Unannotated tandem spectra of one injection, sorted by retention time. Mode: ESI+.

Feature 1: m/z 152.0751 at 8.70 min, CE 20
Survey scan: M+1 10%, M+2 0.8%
110.064:100 152.075:55 93.037:18 65.041:14 111.068:8 92.053:5 111.047:4 109.056:3 82.068:3 93.060:3

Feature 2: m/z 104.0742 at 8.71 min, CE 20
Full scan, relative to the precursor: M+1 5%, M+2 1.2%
104.074:100

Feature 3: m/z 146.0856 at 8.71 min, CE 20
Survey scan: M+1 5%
100.079:100 82.068:63 146.085:34 101.083:6 144.107:4 83.072:4 72.084:3

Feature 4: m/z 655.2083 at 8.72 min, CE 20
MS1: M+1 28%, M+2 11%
152.075:100 328.108:33 153.078:8 329.112:5 655.205:4 479.176:2

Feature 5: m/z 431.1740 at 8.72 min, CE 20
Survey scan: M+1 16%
104.074:100 105.078:4

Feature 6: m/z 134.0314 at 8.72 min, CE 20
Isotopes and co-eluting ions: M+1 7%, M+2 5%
88.025:100 134.031:13 86.994:11

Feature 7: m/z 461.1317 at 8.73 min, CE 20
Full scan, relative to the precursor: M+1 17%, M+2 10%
152.075:100 134.031:62 328.109:16 153.078:7 88.025:6 138.059:5 132.104:4 136.027:4

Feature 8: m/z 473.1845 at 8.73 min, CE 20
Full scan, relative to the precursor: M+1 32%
146.085:100 148.101:7 147.089:7 104.074:4 287.243:2 361.280:2 100.079:2

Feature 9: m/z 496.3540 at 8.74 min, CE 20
496.347:100 184.078:62 104.110:57 478.335:5 185.081:3 86.100:3 105.114:3 479.340:2 313.279:2 258.116:2

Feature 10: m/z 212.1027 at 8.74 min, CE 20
212.100:100 123.015:33

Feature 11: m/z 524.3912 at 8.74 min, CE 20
184.078:100 104.110:89 522.364:40 506.368:10 185.081:6 86.099:5 105.114:5 258.117:4 507.370:3 341.311:2

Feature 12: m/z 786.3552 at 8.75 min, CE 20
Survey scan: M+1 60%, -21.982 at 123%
152.074:100 184.079:90 784.592:58 328.107:24 783.583:21 459.256:21 441.246:18 786.351:17 287.242:16

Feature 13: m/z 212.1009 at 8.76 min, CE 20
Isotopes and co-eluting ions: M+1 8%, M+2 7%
212.100:100 90.095:24 72.084:21 123.015:20

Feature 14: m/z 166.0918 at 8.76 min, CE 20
120.085:100 103.058:25 104.073:17

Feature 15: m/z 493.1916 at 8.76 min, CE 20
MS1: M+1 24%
184.078:100 104.110:87 166.091:28 478.338:8 120.085:8 86.099:4 152.075:4 313.279:3 258.116:3 105.114:2 167.093:2

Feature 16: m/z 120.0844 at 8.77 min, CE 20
118.090:100 120.084:26

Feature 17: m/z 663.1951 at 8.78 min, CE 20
152.075:100

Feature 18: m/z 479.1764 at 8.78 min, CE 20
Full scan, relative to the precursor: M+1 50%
104.111:100

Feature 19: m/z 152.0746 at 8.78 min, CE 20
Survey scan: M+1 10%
110.064:100 152.075:49 65.041:25 93.037:15 92.053:8 111.067:6 109.057:3 82.068:3 93.061:3 134.067:2

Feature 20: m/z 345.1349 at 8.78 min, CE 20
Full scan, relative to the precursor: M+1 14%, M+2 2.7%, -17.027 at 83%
152.075:100 153.078:8 141.023:4 113.027:3 328.108:3 85.031:2 110.064:2

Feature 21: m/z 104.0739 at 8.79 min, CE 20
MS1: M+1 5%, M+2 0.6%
104.074:100

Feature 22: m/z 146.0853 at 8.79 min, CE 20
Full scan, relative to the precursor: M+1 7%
100.079:100 82.068:61 146.085:36 101.083:6 144.106:5 72.084:4 83.071:3 128.075:2 121.969:2

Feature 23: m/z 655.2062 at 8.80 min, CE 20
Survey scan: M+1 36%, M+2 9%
152.075:100 328.109:30 153.078:9 329.112:5 655.206:4 479.175:2

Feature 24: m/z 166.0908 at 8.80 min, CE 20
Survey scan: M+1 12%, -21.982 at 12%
120.085:100 103.058:26 121.088:8 93.073:4 79.057:4 131.054:3 91.057:2 107.053:2 104.061:2

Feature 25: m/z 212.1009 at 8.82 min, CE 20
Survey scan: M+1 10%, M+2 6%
212.101:100 123.015:23 72.084:22 90.094:21 88.078:9 168.073:8

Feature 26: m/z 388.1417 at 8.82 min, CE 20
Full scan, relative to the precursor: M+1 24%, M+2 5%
152.075:100 153.078:8 328.108:8 141.023:3

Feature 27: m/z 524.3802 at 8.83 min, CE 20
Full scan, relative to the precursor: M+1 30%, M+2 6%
524.379:100 104.111:55 184.078:55 522.364:21 506.367:5 185.081:4 105.114:3 86.099:3 258.116:2 507.368:1 341.311:1

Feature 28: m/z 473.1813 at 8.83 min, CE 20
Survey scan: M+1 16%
146.086:100 148.100:11 147.089:6 287.240:4 100.079:3 144.108:2

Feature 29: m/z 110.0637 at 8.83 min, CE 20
110.064:100 65.041:41

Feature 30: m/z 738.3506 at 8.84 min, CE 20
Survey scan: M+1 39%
152.075:100 328.107:30 393.247:26 738.351:17 153.078:13 313.281:13

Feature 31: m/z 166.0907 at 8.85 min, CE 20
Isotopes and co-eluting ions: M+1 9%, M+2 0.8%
120.085:100 103.058:21 121.088:9 107.053:3 131.053:2 93.073:2 79.057:2

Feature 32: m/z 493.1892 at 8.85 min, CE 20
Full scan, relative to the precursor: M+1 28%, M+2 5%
166.091:100 120.084:25 152.075:10 167.094:9 184.078:8 104.111:8 121.088:3 493.190:2

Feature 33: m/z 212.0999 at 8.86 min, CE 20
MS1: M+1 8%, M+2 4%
212.100:100 123.015:25 90.095:22 72.084:19 168.074:11 88.079:5

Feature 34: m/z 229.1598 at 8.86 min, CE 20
229.160:100 142.091:38 70.068:35

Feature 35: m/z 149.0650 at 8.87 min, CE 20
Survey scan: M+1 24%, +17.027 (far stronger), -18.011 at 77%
110.063:100 65.041:21 93.037:12 103.058:11 79.057:9 92.053:6

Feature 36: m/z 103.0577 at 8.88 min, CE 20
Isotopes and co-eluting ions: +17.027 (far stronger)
103.058:100 77.042:54

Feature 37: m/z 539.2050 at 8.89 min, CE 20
212.100:100 166.091:15 213.103:8 214.097:5

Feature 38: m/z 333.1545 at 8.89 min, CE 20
166.091:100 120.084:75 168.074:18 167.094:13 121.087:7 131.053:3

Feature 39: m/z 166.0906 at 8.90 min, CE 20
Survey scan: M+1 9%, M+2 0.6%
120.085:100 103.058:18 121.088:8 93.073:3 107.053:3 131.053:2 79.057:2

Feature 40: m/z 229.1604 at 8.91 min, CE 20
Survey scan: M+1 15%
229.160:100 70.068:44 142.090:42 121.088:9 114.058:5

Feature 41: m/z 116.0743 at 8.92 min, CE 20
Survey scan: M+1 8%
70.068:100 116.075:15 103.058:7

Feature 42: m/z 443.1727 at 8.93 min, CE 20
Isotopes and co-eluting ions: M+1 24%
116.074:100 117.078:5 70.068:4

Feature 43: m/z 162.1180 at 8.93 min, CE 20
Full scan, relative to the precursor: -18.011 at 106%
120.085:100 103.058:28 162.117:6 79.057:5 93.073:4 91.057:4 131.053:3

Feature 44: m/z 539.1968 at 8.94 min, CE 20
212.101:100 166.090:13 213.104:9 120.085:6 214.095:5

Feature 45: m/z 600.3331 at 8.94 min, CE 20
166.091:100 120.084:29 600.333:13

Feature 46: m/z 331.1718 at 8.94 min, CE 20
166.091:100 120.085:82 167.095:12 121.088:7 153.078:5 152.075:3 168.074:3 131.053:3 149.064:2

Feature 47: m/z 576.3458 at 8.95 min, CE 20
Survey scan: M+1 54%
166.091:100 120.085:22 167.095:8

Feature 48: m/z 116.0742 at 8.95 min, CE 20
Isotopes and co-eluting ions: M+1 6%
70.068:100 116.074:11 71.071:6

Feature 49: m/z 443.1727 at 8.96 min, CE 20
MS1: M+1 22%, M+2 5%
116.074:100 117.078:5 70.068:4

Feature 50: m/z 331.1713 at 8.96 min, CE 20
166.091:100 120.085:79 167.095:10 121.088:6 149.064:3 131.053:3 152.075:2 153.078:2

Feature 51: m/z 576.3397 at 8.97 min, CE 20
166.091:100 116.074:18 120.085:17 167.095:7 576.341:7

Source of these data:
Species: Homo sapiens
Mass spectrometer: Bruker Impact II QqTOF
Sample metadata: method: HILIC; SeQuant ZIC-pHILIC Column; Bruker Impact II QqTOF; clinical group: compensated NAFLD-related cirrhosis; material: serum; chromatography: HILIC; SeQuant ZIC-pHILIC Column
Study: Cirrhosis-related metabolomics study
